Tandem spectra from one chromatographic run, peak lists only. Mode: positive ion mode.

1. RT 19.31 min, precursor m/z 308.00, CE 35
S [above 30% of base peak]: m/z 307.62
W [below 5%]: m/z 265.72 272.22 290.92 266.71 287.14 290.30 186.10 273.05 162.80 124.99 249.73 201.99 200.77 175.97 298.98

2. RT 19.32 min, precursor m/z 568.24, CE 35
S [above 30% of base peak]: m/z 342.46 549.87
M [5-30%]: m/z 208.84
W [below 5%]: m/z 532.68 324.79 532.07 548.23 568.03

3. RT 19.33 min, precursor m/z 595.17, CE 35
S [above 30% of base peak]: m/z 286.75
M [5-30%]: m/z 448.78
W [below 5%]: m/z 432.48 448.05 594.99 577.05 386.56 576.13 574.55

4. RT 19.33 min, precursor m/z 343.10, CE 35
S [above 30% of base peak]: m/z 324.61
M [5-30%]: m/z 342.72
W [below 5%]: m/z 162.73 180.72 325.66 306.26

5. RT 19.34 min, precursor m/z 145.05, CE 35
S [above 30% of base peak]: m/z 144.56

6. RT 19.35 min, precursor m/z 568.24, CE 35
S [above 30% of base peak]: m/z 342.53 549.81
M [5-30%]: m/z 341.88 208.80 532.59
W [below 5%]: m/z 324.79 531.85 370.78

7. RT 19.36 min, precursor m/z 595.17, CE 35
S [above 30% of base peak]: m/z 286.75
M [5-30%]: m/z 448.68
W [below 5%]: m/z 432.66 448.07 594.98 386.52 576.47

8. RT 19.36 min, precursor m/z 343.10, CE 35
S [above 30% of base peak]: m/z 324.59
M [5-30%]: m/z 342.74
W [below 5%]: m/z 180.73 162.60

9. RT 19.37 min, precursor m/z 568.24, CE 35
S [above 30% of base peak]: m/z 342.44 343.49 550.76
M [5-30%]: m/z 551.46 549.84 533.52 208.78 209.75 548.50 325.68
W [below 5%]: m/z 324.71 532.47 547.52 388.79 514.65 370.93

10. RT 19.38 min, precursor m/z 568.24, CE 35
S [above 30% of base peak]: m/z 342.52
M [5-30%]: m/z 550.01 341.87 208.76 532.69 549.00
W [below 5%]: m/z 324.71 547.92 531.46 370.83

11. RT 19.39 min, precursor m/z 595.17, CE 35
S [above 30% of base peak]: m/z 286.71
M [5-30%]: m/z 448.61
W [below 5%]: m/z 432.59 595.07

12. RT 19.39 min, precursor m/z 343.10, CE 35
S [above 30% of base peak]: m/z 324.62
W [below 5%]: m/z 180.73 162.71 306.45

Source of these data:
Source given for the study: Solanum lycopersicum
Acquired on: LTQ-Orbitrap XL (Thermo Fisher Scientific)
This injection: tissue: fruit; dev stage: stage 4 fruit; cultivar: Micro-Tom; organism: Solanum lycopersicum; ecotype: Micro-Tom
Data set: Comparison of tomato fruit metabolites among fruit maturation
